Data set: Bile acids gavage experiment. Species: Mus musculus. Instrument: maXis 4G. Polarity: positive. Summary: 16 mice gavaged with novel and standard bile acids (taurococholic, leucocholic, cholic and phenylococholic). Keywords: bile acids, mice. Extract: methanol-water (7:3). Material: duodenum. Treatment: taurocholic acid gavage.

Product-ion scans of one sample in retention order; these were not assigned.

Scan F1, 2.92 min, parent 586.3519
```text
86.101 / 27
110.075 / 28
129.106 / 63
136.077 / 22
161.093 / 19
171.152 / 47
172.152 / 31
173.130 / 26
183.149 / 39
185.092 / 17
185.124 / 16
187.108 / 44
195.081 / 21
199.113 / 38
199.143 / 77
200.143 / 24
203.102 / 37
211.140 / 28
212.105 / 31
213.084 / 29
213.158 / 17
225.199 / 19
228.136 / 100
229.130 / 20
230.116 / 26
245.117 / 26
258.110 / 17
269.122 / 17
271.178 / 20
287.135 / 34
299.174 / 20
327.200 / 100
328.209 / 18
358.196 / 19
398.273 / 20
426.268 / 27
```

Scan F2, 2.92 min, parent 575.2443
```text
86.103 / 11
102.060 / 13
110.075 / 18
129.104 / 18
136.079 / 40
156.079 / 60
157.100 / 13
158.091 / 7
159.078 / 10
171.114 / 7
173.131 / 11
175.118 / 29
176.123 / 7
185.093 / 29
187.148 / 7
197.126 / 8
201.125 / 7
213.121 / 7
215.139 / 12
229.149 / 7
240.137 / 8
244.095 / 8
244.171 / 7
247.113 / 9
259.142 / 18
270.180 / 7
276.172 / 9
284.128 / 7
286.174 / 8
298.171 / 16
319.139 / 9
372.226 / 7
399.216 / 7
443.258 / 7
573.333 / 100
575.242 / 8
```

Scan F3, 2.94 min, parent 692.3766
```text
147.080 / 12
156.076 / 14
169.101 / 11
203.073 / 9
217.115 / 9
240.130 / 13
241.085 / 12
259.093 / 13
280.122 / 9
296.141 / 9
316.114 / 14
329.174 / 9
332.145 / 16
342.127 / 100
343.135 / 10
360.135 / 32
361.144 / 9
375.160 / 10
376.186 / 91
377.187 / 24
397.160 / 8
408.232 / 10
413.163 / 90
414.168 / 26
415.172 / 20
431.176 / 43
433.190 / 10
463.230 / 9
479.254 / 14
481.278 / 8
505.235 / 9
574.233 / 8
689.344 / 19
689.393 / 10
690.333 / 28
690.365 / 33
```

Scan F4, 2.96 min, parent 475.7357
```text
86.101 / 54
110.075 / 68
116.073 / 17
129.104 / 21
131.084 / 100
136.076 / 14
156.078 / 33
157.100 / 15
157.138 / 27
159.079 / 87
175.117 / 11
183.148 / 11
185.130 / 17
187.109 / 20
187.140 / 14
189.092 / 12
197.129 / 10
201.126 / 24
202.129 / 10
209.102 / 42
217.083 / 11
227.114 / 55
229.120 / 20
244.094 / 14
244.164 / 22
245.114 / 12
247.113 / 22
249.109 / 13
251.147 / 15
272.159 / 27
322.182 / 18
364.170 / 50
365.169 / 11
366.173 / 20
425.210 / 13
453.209 / 25
```

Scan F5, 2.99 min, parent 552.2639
```text
84.085 / 14
102.057 / 13
110.075 / 14
120.086 / 12
129.105 / 100
130.053 / 9
130.107 / 14
171.114 / 9
181.098 / 6
185.096 / 7
186.095 / 7
187.075 / 11
187.109 / 58
188.116 / 8
189.089 / 6
199.108 / 9
201.089 / 9
213.089 / 13
213.118 / 8
215.114 / 9
222.119 / 6
226.119 / 6
231.105 / 9
235.108 / 35
240.134 / 65
241.081 / 8
258.143 / 13
272.171 / 7
276.168 / 7
294.182 / 32
295.182 / 8
318.167 / 11
387.187 / 7
405.193 / 7
423.224 / 7
552.267 / 13
```

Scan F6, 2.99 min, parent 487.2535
```text
86.102 / 26
101.072 / 18
102.059 / 23
116.076 / 26
120.083 / 28
129.104 / 69
130.052 / 29
136.077 / 20
143.121 / 25
147.078 / 100
155.081 / 21
156.078 / 21
159.112 / 19
169.098 / 17
171.117 / 35
174.062 / 25
183.114 / 31
185.092 / 27
187.110 / 18
187.141 / 19
197.130 / 23
201.125 / 53
203.102 / 83
215.138 / 17
217.083 / 25
228.134 / 26
229.117 / 79
242.119 / 23
243.131 / 22
244.130 / 30
260.129 / 19
260.161 / 49
272.125 / 80
275.207 / 18
300.158 / 19
357.180 / 22
```

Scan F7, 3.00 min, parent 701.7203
```text
169.098 / 7
240.134 / 15
241.083 / 15
259.093 / 9
316.115 / 9
332.143 / 5
342.128 / 77
343.131 / 14
359.153 / 6
360.139 / 35
361.148 / 5
387.147 / 4
413.165 / 100
414.166 / 19
431.177 / 41
432.177 / 10
479.259 / 11
480.261 / 5
```

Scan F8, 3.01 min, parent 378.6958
```text
86.101 / 23
102.059 / 9
110.075 / 36
111.078 / 7
116.074 / 11
120.084 / 12
128.108 / 7
129.107 / 22
130.092 / 8
136.079 / 17
143.120 / 13
147.115 / 10
150.062 / 12
156.078 / 100
159.080 / 7
159.097 / 10
173.128 / 50
175.124 / 11
183.150 / 11
186.122 / 8
187.110 / 6
189.090 / 9
201.121 / 32
212.105 / 7
215.145 / 7
217.084 / 24
227.112 / 8
229.132 / 8
237.119 / 9
247.112 / 10
251.147 / 13
265.083 / 12
269.159 / 28
270.145 / 7
272.171 / 7
312.156 / 8
```

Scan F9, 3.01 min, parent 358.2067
```text
84.083 / 11
86.101 / 37
102.060 / 19
110.076 / 17
112.091 / 12
114.058 / 25
116.077 / 24
120.084 / 58
129.104 / 48
130.103 / 11
141.070 / 23
147.116 / 16
156.104 / 15
157.137 / 17
158.094 / 21
169.098 / 17
175.120 / 79
182.120 / 40
183.115 / 39
183.149 / 19
185.167 / 16
186.121 / 11
196.143 / 19
197.132 / 19
201.122 / 100
202.122 / 13
211.108 / 12
214.154 / 12
215.138 / 24
226.116 / 16
227.125 / 13
228.141 / 12
229.122 / 76
235.109 / 13
243.135 / 36
246.155 / 24
```

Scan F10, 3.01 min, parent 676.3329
```text
101.075 / 19
106.054 / 34
129.107 / 34
147.079 / 27
183.147 / 16
187.075 / 17
187.106 / 20
189.120 / 17
203.105 / 30
213.126 / 18
215.137 / 30
217.083 / 21
230.117 / 18
231.103 / 16
243.133 / 16
244.094 / 16
244.130 / 31
265.114 / 19
301.148 / 27
313.187 / 22
329.178 / 17
332.106 / 16
346.179 / 21
359.155 / 16
413.169 / 21
416.193 / 26
431.176 / 18
464.713 / 19
465.228 / 18
487.240 / 40
508.191 / 17
544.208 / 20
660.328 / 25
673.363 / 43
673.422 / 19
674.365 / 100
```

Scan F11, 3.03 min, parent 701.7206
```text
102.060 / 7
129.107 / 9
130.051 / 7
141.106 / 8
215.136 / 8
229.154 / 11
231.099 / 11
240.135 / 20
241.086 / 22
244.134 / 11
258.109 / 7
259.090 / 10
311.170 / 7
315.162 / 7
316.113 / 18
324.116 / 9
332.142 / 7
337.188 / 6
342.129 / 75
343.131 / 16
344.183 / 11
357.182 / 6
359.154 / 8
360.136 / 45
361.139 / 15
362.149 / 7
371.228 / 9
387.152 / 8
413.166 / 100
431.174 / 39
432.181 / 8
458.222 / 7
479.254 / 11
698.418 / 9
699.370 / 10
699.414 / 10
```

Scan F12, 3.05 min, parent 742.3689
```text
110.075 / 17
129.105 / 17
147.080 / 7
156.079 / 46
168.069 / 8
186.125 / 6
187.110 / 10
199.107 / 7
201.130 / 9
203.105 / 9
215.138 / 7
227.103 / 8
243.127 / 7
244.128 / 12
245.115 / 7
251.150 / 7
269.159 / 41
270.153 / 11
272.162 / 15
316.153 / 14
325.182 / 10
339.170 / 7
341.174 / 7
373.171 / 7
384.192 / 11
428.211 / 13
440.253 / 8
456.211 / 13
471.221 / 15
474.217 / 21
475.220 / 8
558.253 / 10
569.294 / 8
724.368 / 7
739.458 / 7
742.369 / 100
```

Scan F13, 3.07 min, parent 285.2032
```text
84.086 / 23
86.102 / 42
110.074 / 9
115.090 / 4
116.074 / 5
120.086 / 6
129.106 / 26
130.090 / 45
147.115 / 79
148.119 / 5
183.149 / 13
185.166 / 13
199.181 / 13
209.126 / 8
226.156 / 25
227.155 / 6
244.166 / 100
245.168 / 16
```

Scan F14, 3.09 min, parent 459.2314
```text
86.102 / 44
110.076 / 27
120.084 / 20
129.105 / 100
130.054 / 35
136.074 / 29
141.105 / 23
143.117 / 32
147.118 / 18
169.097 / 19
171.113 / 27
173.131 / 37
175.118 / 19
185.093 / 21
185.166 / 19
187.108 / 26
197.132 / 39
199.108 / 21
200.142 / 21
201.123 / 34
203.103 / 22
213.083 / 19
213.161 / 21
215.139 / 48
227.104 / 24
229.120 / 19
230.113 / 19
231.100 / 32
235.121 / 19
240.133 / 20
242.147 / 20
243.136 / 28
244.135 / 38
244.163 / 22
245.112 / 22
358.196 / 26
```

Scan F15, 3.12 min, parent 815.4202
```text
171.116 / 23
185.130 / 30
186.083 / 20
187.075 / 23
244.130 / 16
257.124 / 22
258.110 / 36
286.139 / 38
300.157 / 24
329.147 / 16
329.184 / 16
343.192 / 20
346.167 / 22
355.235 / 15
357.178 / 100
358.174 / 14
371.190 / 63
399.215 / 16
428.212 / 24
442.228 / 86
442.259 / 44
443.233 / 21
459.254 / 24
470.261 / 72
471.267 / 23
541.298 / 65
542.305 / 19
610.314 / 25
638.307 / 28
655.342 / 30
656.338 / 16
709.351 / 28
726.374 / 63
727.380 / 27
798.392 / 15
815.421 / 70
```

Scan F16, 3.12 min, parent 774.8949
```text
101.074 / 7
168.068 / 6
173.130 / 6
213.084 / 11
229.150 / 7
240.136 / 10
241.080 / 12
244.133 / 17
258.110 / 7
259.090 / 12
316.113 / 8
330.160 / 7
342.130 / 41
343.131 / 7
360.147 / 13
373.172 / 24
387.148 / 7
413.163 / 100
414.169 / 13
431.177 / 81
432.178 / 12
472.285 / 7
475.720 / 6
487.199 / 7
542.282 / 6
543.304 / 7
545.241 / 10
559.818 / 15
575.286 / 8
595.321 / 6
595.834 / 8
640.360 / 13
670.303 / 33
671.327 / 10
771.386 / 14
772.434 / 31
```

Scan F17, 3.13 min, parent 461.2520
```text
84.085 / 17
86.101 / 26
87.062 / 15
102.060 / 23
110.074 / 25
120.084 / 18
129.105 / 46
130.053 / 20
132.104 / 15
136.078 / 25
147.078 / 23
156.078 / 20
159.091 / 16
171.113 / 17
173.130 / 18
183.118 / 20
185.095 / 17
185.166 / 21
187.109 / 31
195.116 / 17
197.129 / 20
201.125 / 36
215.102 / 16
215.139 / 100
216.100 / 20
217.083 / 16
227.105 / 18
229.119 / 27
231.095 / 15
243.133 / 41
247.128 / 20
267.107 / 18
312.151 / 15
330.162 / 15
454.233 / 17
461.252 / 19
```

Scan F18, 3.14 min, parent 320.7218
```text
84.086 / 13
86.102 / 18
101.114 / 4
110.074 / 6
120.084 / 11
129.104 / 26
130.090 / 21
143.120 / 42
144.126 / 5
147.116 / 47
148.116 / 5
159.091 / 5
171.112 / 6
183.151 / 7
185.166 / 11
199.180 / 11
209.124 / 5
213.165 / 5
226.155 / 15
227.145 / 8
244.165 / 100
245.171 / 11
```

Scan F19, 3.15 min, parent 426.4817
```text
84.087 / 16
86.101 / 24
102.061 / 16
110.076 / 19
120.086 / 20
129.104 / 53
130.054 / 12
130.105 / 15
132.104 / 11
145.067 / 14
147.116 / 17
155.118 / 10
156.079 / 12
159.094 / 28
171.115 / 7
173.130 / 35
181.100 / 9
183.114 / 12
183.147 / 11
185.166 / 13
187.072 / 14
201.121 / 13
202.082 / 12
204.134 / 20
207.116 / 8
215.137 / 12
226.124 / 16
227.103 / 8
229.120 / 8
229.156 / 100
240.134 / 9
243.129 / 8
244.130 / 9
244.165 / 10
274.102 / 9
292.136 / 8
```

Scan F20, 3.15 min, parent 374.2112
```text
129.106 / 14
136.078 / 5
172.089 / 5
216.076 / 5
243.087 / 100
359.132 / 6
```

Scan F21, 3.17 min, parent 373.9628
```text
84.051 / 8
84.086 / 12
86.101 / 17
110.076 / 25
112.093 / 8
114.058 / 9
120.086 / 19
129.106 / 85
130.086 / 9
136.077 / 30
141.106 / 10
143.121 / 25
147.116 / 12
156.079 / 14
157.106 / 9
159.087 / 7
170.063 / 7
171.120 / 8
173.132 / 14
175.121 / 8
183.154 / 10
186.117 / 10
187.105 / 9
189.089 / 8
195.115 / 8
201.127 / 19
203.135 / 8
211.136 / 8
212.145 / 9
215.138 / 8
216.081 / 7
243.090 / 100
244.165 / 12
273.119 / 9
328.114 / 7
359.136 / 10
```

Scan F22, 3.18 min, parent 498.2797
```text
110.078 / 22
114.058 / 15
120.085 / 14
126.060 / 18
129.105 / 100
130.055 / 16
136.078 / 26
143.119 / 20
147.116 / 33
155.083 / 18
156.073 / 17
171.116 / 26
173.096 / 20
173.128 / 19
183.114 / 22
185.129 / 22
185.164 / 21
186.087 / 15
187.107 / 20
197.128 / 23
199.107 / 20
201.126 / 50
215.142 / 16
217.120 / 21
226.125 / 18
227.100 / 20
228.138 / 28
229.121 / 31
229.151 / 22
231.095 / 33
237.132 / 19
244.168 / 18
255.145 / 17
260.130 / 15
284.161 / 23
286.141 / 17
```

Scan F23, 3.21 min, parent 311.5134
```text
84.085 / 11
86.101 / 33
110.076 / 88
112.091 / 14
120.083 / 44
129.104 / 54
130.090 / 55
132.086 / 9
136.084 / 9
143.120 / 9
147.116 / 31
150.056 / 12
157.113 / 11
157.134 / 39
159.097 / 13
162.104 / 20
163.109 / 10
166.062 / 40
181.113 / 14
183.114 / 11
183.148 / 10
184.117 / 14
207.120 / 69
209.104 / 35
210.102 / 12
218.151 / 16
219.088 / 20
227.124 / 25
235.120 / 100
236.121 / 14
238.155 / 9
271.150 / 27
287.144 / 18
295.156 / 10
304.177 / 12
306.152 / 15
```

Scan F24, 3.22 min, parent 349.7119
```text
84.086 / 15
86.103 / 19
102.061 / 8
110.077 / 36
112.092 / 16
120.085 / 18
129.103 / 22
130.093 / 10
136.077 / 40
140.083 / 10
143.122 / 11
147.115 / 20
156.081 / 10
159.115 / 100
166.088 / 15
169.139 / 11
170.091 / 13
175.124 / 15
184.149 / 8
185.102 / 16
185.166 / 9
187.108 / 11
194.113 / 8
198.128 / 10
201.121 / 10
207.120 / 8
208.141 / 8
215.137 / 10
221.097 / 12
229.156 / 14
244.167 / 17
253.165 / 20
255.140 / 17
270.188 / 23
272.138 / 16
299.174 / 9
```

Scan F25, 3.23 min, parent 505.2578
```text
84.049 / 8
84.087 / 10
86.101 / 26
110.076 / 10
120.084 / 9
129.105 / 100
132.086 / 26
132.106 / 18
133.064 / 49
147.114 / 8
155.086 / 10
159.095 / 12
167.084 / 10
185.093 / 10
187.085 / 12
187.145 / 9
197.127 / 17
213.090 / 23
215.139 / 62
216.115 / 20
217.085 / 9
231.099 / 10
243.134 / 95
244.107 / 17
244.135 / 16
254.150 / 8
261.145 / 25
262.152 / 9
263.139 / 9
312.156 / 9
341.177 / 7
357.141 / 17
372.178 / 11
427.181 / 8
440.184 / 8
444.204 / 8
```

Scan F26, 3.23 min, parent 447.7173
```text
84.085 / 7
86.102 / 32
102.060 / 9
110.076 / 33
120.085 / 13
127.090 / 8
129.105 / 27
136.079 / 19
155.083 / 29
156.082 / 9
167.095 / 28
175.118 / 7
178.063 / 32
183.152 / 7
187.146 / 11
193.100 / 7
195.088 / 100
196.089 / 12
197.134 / 10
199.181 / 40
200.182 / 8
201.125 / 13
202.084 / 7
203.142 / 9
215.141 / 19
219.128 / 7
223.154 / 7
227.175 / 23
229.120 / 9
229.154 / 29
243.135 / 21
244.128 / 100
245.133 / 14
263.147 / 12
308.170 / 25
423.198 / 17
```

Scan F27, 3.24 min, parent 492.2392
```text
86.104 / 10
102.060 / 13
110.076 / 14
129.104 / 20
130.053 / 14
136.078 / 100
143.121 / 9
148.064 / 35
173.095 / 19
181.098 / 10
183.147 / 11
187.112 / 8
189.089 / 14
193.099 / 14
197.129 / 15
199.105 / 11
201.126 / 24
215.138 / 19
217.085 / 15
221.092 / 8
225.125 / 10
229.119 / 21
230.123 / 8
238.118 / 13
243.134 / 23
244.135 / 13
245.078 / 8
252.111 / 11
256.131 / 22
261.145 / 9
263.140 / 13
350.174 / 9
350.670 / 10
398.698 / 10
441.235 / 9
455.245 / 9
```

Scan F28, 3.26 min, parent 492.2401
```text
84.087 / 12
102.059 / 15
110.076 / 30
129.104 / 46
130.053 / 27
136.077 / 100
143.120 / 28
148.065 / 36
156.078 / 15
171.114 / 25
181.098 / 15
183.149 / 25
187.109 / 57
189.084 / 11
193.100 / 17
197.130 / 17
199.106 / 14
201.089 / 14
201.122 / 24
212.104 / 11
215.139 / 28
217.086 / 18
227.102 / 16
229.117 / 23
229.153 / 26
235.121 / 12
238.118 / 21
243.134 / 36
244.096 / 16
244.132 / 19
279.130 / 14
328.221 / 16
329.182 / 11
350.166 / 13
398.699 / 18
486.219 / 18
```

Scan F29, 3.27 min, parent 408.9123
```text
84.087 / 20
86.102 / 34
102.059 / 15
110.075 / 14
116.075 / 16
120.084 / 28
129.105 / 64
136.079 / 15
146.062 / 18
155.080 / 14
159.093 / 30
169.137 / 12
171.114 / 11
173.132 / 21
175.118 / 21
183.111 / 12
183.151 / 15
185.096 / 14
186.098 / 10
186.126 / 32
188.071 / 100
189.075 / 22
199.182 / 16
201.086 / 10
201.123 / 15
205.096 / 23
211.144 / 15
212.102 / 16
213.085 / 11
215.136 / 16
226.154 / 11
227.104 / 16
243.130 / 19
244.132 / 27
261.158 / 14
283.138 / 12
```

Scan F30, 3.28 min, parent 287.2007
```text
84.086 / 16
86.082 / 5
86.101 / 39
102.054 / 6
110.073 / 7
110.084 / 7
110.099 / 6
112.117 / 8
113.109 / 5
120.085 / 13
126.057 / 5
128.112 / 10
129.107 / 45
130.090 / 50
137.095 / 8
147.116 / 74
148.120 / 8
154.109 / 5
156.081 / 12
159.096 / 5
169.138 / 5
173.108 / 5
173.131 / 100
174.130 / 8
175.122 / 13
176.123 / 5
183.091 / 11
189.081 / 6
194.069 / 7
198.170 / 6
199.184 / 38
202.119 / 5
213.084 / 7
228.147 / 5
260.196 / 39
268.198 / 5
```
